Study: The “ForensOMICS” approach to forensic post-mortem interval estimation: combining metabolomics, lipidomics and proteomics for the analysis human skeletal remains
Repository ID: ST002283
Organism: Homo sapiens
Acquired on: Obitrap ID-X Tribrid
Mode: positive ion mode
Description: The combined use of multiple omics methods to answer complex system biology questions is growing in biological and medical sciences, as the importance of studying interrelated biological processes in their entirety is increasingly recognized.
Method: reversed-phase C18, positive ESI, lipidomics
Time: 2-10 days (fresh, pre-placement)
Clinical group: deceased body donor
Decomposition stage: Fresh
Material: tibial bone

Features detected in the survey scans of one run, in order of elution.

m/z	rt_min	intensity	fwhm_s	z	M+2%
458.3219	2.04	2.7e5	6	2	-
470.3684	2.04	2.7e5	3	-	-
946.1516	2.04	2.6e5	4	-	-
708.4891	2.04	2.6e5	4	-	-
540.3315	2.08	1.0e6	6	1	-
580.4160	2.08	3.0e5	5	2	-
810.5561	2.09	1.4e6	6	1	13
496.3057	2.09	6.9e5	5	1	-
358.2589	2.09	2.5e5	4	-	-
528.4091	2.10	7.6e5	8	1	-
558.4022	2.10	4.5e5	3	2	-
536.3894	2.10	4.2e5	6	2	-
417.2613	2.10	4.0e5	9	-	-
519.3767	2.10	3.9e5	3	-	-
377.2690	2.10	3.8e5	8	-	-
620.4368	2.10	3.1e5	12	-	-
484.3839	2.14	4.8e5	8	-	-
514.3763	2.14	4.0e5	8	2	-
614.4472	2.14	3.1e5	16	-	-
532.3845	2.14	3.1e5	7	-	-
492.8653	2.14	3.1e5	9	2	-
392.3738	2.14	2.8e5	8	-	-
488.3587	2.14	2.7e5	14	1	-
507.3686	2.14	2.6e5	9	-	-
524.4517	2.14	2.4e5	6	-	-
371.3272	2.15	1.3e6	5	1	-
436.3996	2.15	5.3e5	5	1	-
480.4257	2.15	4.3e5	5	1	-
465.3449	2.15	3.2e5	5	-	-
544.3390	2.16	2.7e5	6	-	-
470.3503	2.17	4.0e5	14	2	-
864.6231	2.17	3.7e5	9	1	-
492.3636	2.17	3.7e5	16	-	-
440.3581	2.17	3.3e5	6	-	-
531.3863	2.17	2.4e5	6	-	-
878.6394	2.18	6.4e5	13	-	-
820.5976	2.18	6.0e5	10	1	-
922.6656	2.18	4.2e5	7	1	-
611.4273	2.18	3.3e5	5	-	-
835.6189	2.18	2.9e5	11	-	-
966.6924	2.18	2.7e5	9	1	-
492.3236	2.18	2.6e5	4	-	-
630.4769	2.18	2.4e5	8	-	-
776.5715	2.21	8.5e5	12	1	-
425.2149	2.21	5.1e5	5	1	-
409.3063	2.21	2.6e5	5	-	-
361.2221	2.21	2.5e5	5	-	-
396.3324	2.21	2.4e5	6	-	-
644.3938	2.22	8.6e5	6	1	12
578.4130	2.24	3.0e5	16	-	-
790.5874	2.25	1.2e6	16	-	-
732.5459	2.25	1.2e6	10	1	-
520.3381	2.25	5.0e5	8	-	-
482.3687	2.25	3.1e5	23	-	-
749.0370	2.25	2.7e5	22	-	-
653.4623	2.25	2.5e5	8	2	-
542.4251	2.25	2.5e5	10	-	-
600.3676	2.26	4.8e5	6	1	-
369.1254	2.26	3.0e5	5	-	-
498.3999	2.26	2.5e5	6	-	-
363.2201	2.28	9.8e5	6	1	-
656.7867	2.28	4.8e5	6	-	-
954.1491	2.28	4.3e5	6	-	-
671.1275	2.28	3.7e5	6	3	-
641.7767	2.29	5.1e5	8	3	-
502.3739	2.31	1.1e6	6	1	-
549.4154	2.31	1.1e6	39	-	-
834.6132	2.31	8.5e5	16	-	-
909.6212	2.31	8.5e5	5	2	-
627.1014	2.31	7.4e5	6	3	-
931.6345	2.31	5.5e5	4	2	-
563.4022	2.31	5.0e5	11	3	-
548.3927	2.31	4.7e5	12	-	-
656.4526	2.31	4.3e5	6	-	-
953.6469	2.31	4.1e5	5	-	-
526.3944	2.31	3.6e5	29	-	-
682.9983	2.31	3.6e5	9	-	-
631.4494	2.31	3.3e5	7	-	-
788.6082	2.31	2.9e5	8	-	-
945.6501	2.31	2.5e5	10	1	-
454.3742	2.31	2.5e5	4	-	-
887.6076	2.32	1.2e6	5	2	-
615.4861	2.32	1.0e6	21	-	-
612.4259	2.32	9.3e5	6	3	-
458.3478	2.32	7.2e5	6	1	-
880.1121	2.32	6.0e5	5	1	-
902.1254	2.32	4.8e5	6	-	-
791.5921	2.32	4.2e5	14	-	-
507.2712	2.32	3.7e5	5	-	-
1096.7907	2.32	3.2e5	15	-	-
593.0877	2.32	2.9e5	4	-	-
486.3788	2.32	2.8e5	5	-	-
605.4222	2.32	2.8e5	4	-	-
421.3527	2.32	2.5e5	8	-	-
597.7504	2.33	1.1e6	7	3	-
533.7175	2.33	4.6e5	27	1	-
502.3161	2.34	1.1e6	6	1	-
508.1879	2.34	8.7e5	6	1	41
463.1307	2.34	5.8e5	5	1	25
601.4705	2.34	8.0e5	7	1	-
598.7539	2.34	3.6e5	7	-	-
414.3214	2.34	3.6e5	5	-	-
445.1200	2.34	3.6e5	5	-	-
565.4102	2.34	3.0e5	6	2	-
663.4608	2.34	2.5e5	8	-	-
543.3967	2.34	2.5e5	6	-	-
371.1015	2.34	2.5e5	6	-	-
583.0750	2.35	1.2e6	6	3	-
865.5946	2.35	1.1e6	8	2	-
400.3423	2.36	3.8e5	6	1	-
843.5813	2.37	1.4e6	8	2	-
553.7244	2.38	1.2e6	6	3	-
557.4443	2.38	6.3e5	10	1	-
539.3833	2.40	1.0e6	7	3	-
702.4944	2.40	7.8e5	4	-	-
526.3133	2.42	7.1e5	6	-	-
517.3707	2.42	6.7e5	5	1	-
779.0474	2.42	5.9e5	7	-	-
561.3965	2.42	4.5e5	5	-	-
707.4912	2.42	3.1e5	5	-	-
426.3579	2.42	2.4e5	7	-	-
639.4860	2.43	1.0e6	6	-	-
674.4615	2.43	9.5e5	5	1	-
399.3581	2.43	8.3e5	5	1	-
509.6984	2.43	6.5e5	8	3	-
818.5861	2.43	6.2e5	4	1	-
679.4166	2.43	5.9e5	4	1	-
961.7321	2.43	4.7e5	5	1	-
623.5093	2.43	4.1e5	4	1	-
661.4691	2.43	3.5e5	7	-	-
737.4599	2.43	3.4e5	5	-	-
380.2475	2.43	3.4e5	7	-	-
663.4630	2.43	3.0e5	5	-	-
524.3736	2.44	9.3e5	7	3	-
407.2081	2.44	4.1e5	9	-	-
376.3189	2.44	3.6e5	5	-	-
385.2264	2.44	3.2e5	8	-	-
945.7667	2.44	2.9e5	4	1	-
939.7510	2.45	7.5e5	5	1	35
757.0344	2.45	5.8e5	8	-	-
421.3401	2.45	4.2e5	5	-	-
643.4865	2.45	3.1e5	5	-	-
402.3579	2.46	8.5e5	5	1	-
473.3447	2.46	6.7e5	3	1	-
531.3863	2.46	6.4e5	5	-	-
575.4124	2.46	5.9e5	5	1	17
487.3604	2.46	5.7e5	5	-	-
619.4383	2.46	5.1e5	6	-	-
443.3347	2.46	4.7e5	6	-	-
640.4894	2.46	3.6e5	5	-	-
372.3476	2.46	2.5e5	6	-	-
735.0219	2.47	7.2e5	8	-	-
454.2928	2.47	4.8e5	6	-	-
360.3624	2.48	8.1e5	6	1	-
352.3209	2.48	4.2e5	7	1	-
429.3185	2.48	3.6e5	8	-	-
481.3127	2.48	2.6e5	6	-	-
548.3699	2.51	2.4e5	7	1	-
571.4600	2.53	1.0e6	23	-	-
356.3523	2.53	9.8e5	7	-	-
510.4360	2.53	7.5e5	4	-	-
502.3266	2.53	6.8e5	4	1	-
672.4879	2.53	5.4e5	3	-	-
816.6387	2.53	5.3e5	2	-	-
705.0109	2.53	5.3e5	2	-	-
760.5770	2.53	5.0e5	7	-	-
1125.8246	2.53	5.0e5	2	-	-
357.3475	2.53	4.9e5	5	-	-
709.8219	2.53	4.6e5	4	-	-
749.0373	2.53	4.4e5	6	-	-
804.6029	2.53	4.0e5	5	1	-
629.5022	2.53	3.7e5	2	-	-
725.1655	2.53	3.2e5	3	-	-
504.3892	2.53	2.9e5	5	-	-
570.3988	2.53	2.8e5	4	-	-
724.4979	2.53	2.5e5	6	-	-
848.6290	2.53	2.5e5	7	1	-
554.4256	2.53	2.5e5	10	-	-
773.6156	2.53	2.4e5	5	-	-
510.3552	2.56	1.3e6	6	1	-
408.3685	2.56	1.2e6	6	1	-
363.3106	2.56	1.1e6	6	1	-
380.3374	2.56	9.4e5	7	1	-
466.4101	2.56	9.0e5	4	-	-
439.3823	2.56	6.9e5	26	1	-
695.4809	2.56	4.6e5	5	-	-
436.3635	2.56	4.5e5	4	-	-
647.4708	2.56	4.0e5	5	-	-
403.3055	2.56	4.0e5	3	-	-
710.1567	2.56	4.0e5	6	3	-
554.4619	2.56	3.7e5	4	-	-
510.4000	2.56	3.4e5	7	-	-
691.4970	2.56	3.2e5	5	-	-
1034.2039	2.56	3.1e5	4	-	-
395.3564	2.56	2.9e5	4	-	-
425.2875	2.56	2.8e5	3	-	-
464.3733	2.56	2.8e5	9	1	-
1011.6892	2.56	2.7e5	8	-	-
438.3425	2.56	2.6e5	41	-	-
480.3880	2.56	2.5e5	6	-	-
681.1401	2.57	3.5e5	7	-	-
680.4731	2.59	5.1e5	7	3	-
716.5510	2.59	5.0e5	7	-	-
582.2066	2.60	1.3e6	4	1	-
646.9697	2.60	1.0e6	6	-	-
666.1306	2.60	7.4e5	6	3	-
371.1016	2.60	7.4e5	6	1	30
695.1466	2.60	5.1e5	5	-	-
555.1758	2.60	4.0e5	5	-	-
695.8153	2.60	3.1e5	6	-	-
556.1737	2.60	2.9e5	4	-	-
990.6787	2.61	3.0e5	7	-	-
554.1752	2.63	7.9e5	6	-	-
651.1207	2.64	8.4e5	8	3	-
584.2049	2.64	4.0e5	5	1	-
598.4883	2.64	2.4e5	7	-	-
945.6499	2.65	1.4e6	2	2	-
636.4452	2.65	1.2e6	6	3	-
967.6629	2.65	8.3e5	4	2	-
665.7960	2.65	8.3e5	6	1	-
364.3422	2.65	7.5e5	3	-	-
523.3238	2.65	7.3e5	3	-	-
672.5251	2.65	7.0e5	4	1	-
989.6759	2.65	6.7e5	4	2	-
1169.8511	2.65	4.1e5	3	-	-
1125.8252	2.65	3.7e5	4	1	-
616.9587	2.65	3.5e5	2	-	-
365.3166	2.65	3.4e5	5	-	-
460.2798	2.65	3.3e5	3	-	-
541.4144	2.65	3.1e5	10	-	-
1012.1913	2.65	2.9e5	8	-	-
1081.7982	2.65	2.7e5	5	-	-
700.5559	2.65	2.6e5	6	1	-
580.9302	2.66	5.0e5	7	-	-
923.6367	2.71	1.3e6	6	2	-
422.3843	2.71	1.1e6	10	-	-
506.3941	2.71	3.0e5	8	-	-
584.4724	2.72	9.6e5	7	-	-
628.4985	2.72	7.7e5	11	-	-
428.3735	2.72	6.7e5	5	1	-
554.4621	2.72	5.3e5	7	-	-
494.3609	2.72	2.9e5	9	-	-
391.3323	2.75	1.3e6	2	1	-
378.3582	2.75	1.2e6	11	-	-
454.3891	2.75	1.2e6	5	-	-
549.9169	2.75	1.1e6	8	2	-
377.3265	2.75	1.0e6	34	-	-
389.3166	2.75	7.3e5	4	1	-
558.9171	2.75	5.8e5	6	-	-
822.5722	2.75	4.1e5	4	-	-
466.3737	2.75	3.5e5	11	-	-
423.3876	2.75	3.5e5	5	-	-
648.5048	2.75	2.9e5	6	1	-
627.4355	2.75	2.4e5	14	-	-
455.3924	2.77	2.8e5	6	-	-
571.4601	2.78	1.0e6	9	-	-
1080.7953	2.78	7.8e5	3	-	-
1124.8207	2.78	5.6e5	4	-	-
483.3761	2.78	4.6e5	5	-	-
1168.8471	2.78	4.5e5	4	-	-
614.4475	2.78	4.2e5	3	-	-
603.4467	2.78	4.1e5	7	1	-
656.5300	2.78	3.7e5	7	-	-
585.4759	2.78	3.3e5	9	-	-
470.3503	2.78	2.9e5	7	-	-
487.3606	2.78	2.9e5	4	-	-
910.1223	2.78	2.9e5	5	-	-
684.5615	2.78	2.8e5	7	-	-
757.0341	2.78	2.6e5	2	-	-
608.3224	2.78	2.5e5	7	-	-
575.4129	2.78	2.5e5	10	-	-
666.6017	2.78	2.4e5	6	-	-
849.5984	2.78	2.4e5	8	2	-
354.3367	2.79	8.2e5	5	1	-
541.4501	2.79	3.6e5	6	-	-
828.0890	2.80	3.4e5	7	-	-
453.3982	2.80	3.1e5	8	-	-
514.8918	2.81	2.6e5	7	-	-
534.3866	2.83	1.3e6	7	-	-
550.3861	2.83	1.2e6	6	1	-
452.3947	2.83	1.2e6	5	-	-
540.4465	2.83	1.2e6	6	-	-
427.3894	2.83	7.6e5	6	1	-
505.3897	2.83	6.4e5	27	2	-
992.7424	2.83	5.5e5	3	-	-
399.3947	2.83	5.4e5	5	1	-
860.6649	2.83	4.6e5	4	1	-
827.5869	2.83	3.9e5	4	1	-
949.7203	2.83	3.7e5	3	-	-
570.4197	2.83	3.6e5	3	-	-
612.5034	2.83	3.5e5	6	1	-
436.4002	2.83	3.2e5	3	-	-
704.5416	2.83	3.0e5	6	-	-
482.8606	2.83	2.9e5	3	-	-
629.4672	2.83	2.9e5	9	-	-
806.5767	2.83	2.8e5	7	-	-
379.3616	2.83	2.7e5	8	-	-
772.6132	2.83	4.3e5	3	1	-
480.4257	2.83	3.0e5	10	-	-
452.3142	2.83	3.0e5	9	-	-
519.7110	2.88	9.7e5	5	-	-
430.3890	2.88	9.6e5	5	-	-
554.0590	2.88	5.0e5	3	-	-
793.5647	2.88	4.6e5	6	-	-
504.3060	2.88	3.7e5	4	-	-
422.3479	2.88	2.8e5	12	-	-
483.8785	2.88	2.5e5	11	-	-
496.4207	2.89	1.2e6	7	1	-
510.4362	2.89	1.1e6	6	1	-
703.5388	2.89	9.5e5	11	-	-
783.5611	2.89	8.6e5	2	2	-
761.5472	2.89	7.2e5	5	2	-
948.7178	2.89	6.4e5	6	-	-
369.3843	2.89	6.4e5	5	1	-
561.4367	2.89	5.3e5	6	1	-
400.3787	2.89	4.7e5	4	1	-
805.5732	2.89	4.6e5	6	2	-
568.4778	2.89	4.4e5	11	1	-
905.6946	2.89	3.6e5	3	-	-
606.4945	2.89	3.6e5	3	1	-
772.5246	2.89	3.4e5	4	-	-
733.5502	2.89	3.4e5	4	-	-
1184.8429	2.89	3.2e5	3	-	-
423.3581	2.89	2.9e5	6	-	-
925.6418	2.89	2.7e5	3	-	-
487.3605	2.89	2.7e5	3	-	-
616.4883	2.89	2.6e5	3	-	-
683.6005	2.89	2.5e5	7	-	-
651.1211	2.89	2.5e5	5	-	-
505.0359	2.90	3.5e5	5	-	-
447.3477	2.90	3.4e5	8	2	-
690.9962	2.90	2.7e5	10	-	-
379.3322	2.91	3.8e5	6	-	-
504.3673	2.92	4.8e5	6	3	-
682.5971	2.93	5.2e5	6	-	-
739.5357	2.95	3.5e5	4	2	-
385.3792	2.96	9.3e5	6	1	-
509.3794	2.97	5.6e5	6	-	-
449.3738	2.97	4.1e5	6	1	-
392.3162	2.97	3.8e5	6	1	-
508.3758	3.00	1.3e6	7	-	-
374.3632	3.00	2.6e5	6	-	-
626.5196	3.00	2.4e5	7	-	-
656.2255	3.01	1.2e6	4	1	-
789.6114	3.01	1.2e6	5	-	-
717.5211	3.01	6.9e5	5	2	-
371.1015	3.01	5.1e5	6	1	-
705.9838	3.01	3.3e5	4	-	-
666.1306	3.01	2.8e5	3	-	-
695.5090	3.03	1.1e6	3	2	-
466.4100	3.03	1.1e6	5	1	-
408.3685	3.03	9.5e5	12	1	-
378.3581	3.03	8.8e5	4	-	-
658.2245	3.03	7.1e5	5	1	-
366.3369	3.03	5.9e5	6	-	-
436.3995	3.03	5.0e5	4	-	-
553.7244	3.03	4.5e5	2	-	-
393.2071	3.03	3.3e5	3	-	-
538.3867	3.03	3.2e5	4	-	-
392.3738	3.03	3.0e5	3	-	-
583.4099	3.03	2.9e5	3	-	-
365.3167	3.03	2.7e5	5	-	-
464.3734	3.03	2.5e5	4	-	-
598.0849	3.03	2.4e5	7	-	-
673.4957	3.04	9.4e5	4	2	-
777.5427	3.04	8.7e5	3	2	-
367.3322	3.04	7.6e5	4	1	-
510.4360	3.04	4.8e5	6	1	-
684.5611	3.04	4.0e5	3	1	-
683.9705	3.04	3.4e5	3	2	-
661.9583	3.04	3.3e5	7	-	-
858.6006	3.04	3.2e5	7	-	-
554.4622	3.04	3.1e5	6	-	-
746.5245	3.04	3.0e5	4	-	-
800.5593	3.04	2.8e5	4	-	-
993.7468	3.04	2.8e5	5	-	-
352.3209	3.04	2.8e5	6	-	-
448.3375	3.04	2.7e5	3	-	-
550.4184	3.04	2.6e5	13	-	-
480.3892	3.04	2.6e5	4	-	-
391.3422	3.04	2.5e5	6	-	-
492.3635	3.04	2.4e5	5	-	-
724.5109	3.04	2.4e5	4	-	-
651.4832	3.07	2.5e5	8	2	-
536.4055	3.09	3.5e5	8	-	-
524.4516	3.10	3.8e5	13	1	-
393.3478	3.11	1.2e6	6	-	-
532.3733	3.13	1.4e6	5	1	-
408.3086	3.13	6.2e5	6	1	-
619.4383	3.13	4.9e5	5	-	-
765.5417	3.13	4.7e5	5	1	-
391.3322	3.13	4.5e5	6	-	-
743.5605	3.13	4.2e5	4	-	-
629.4678	3.13	4.0e5	21	2	-
663.4621	3.13	3.8e5	6	-	-
707.4909	3.13	3.6e5	3	-	-
462.3943	3.13	3.3e5	6	1	-
639.9450	3.13	3.2e5	5	2	-
751.5163	3.13	3.2e5	3	1	-
380.3162	3.13	2.4e5	6	-	-
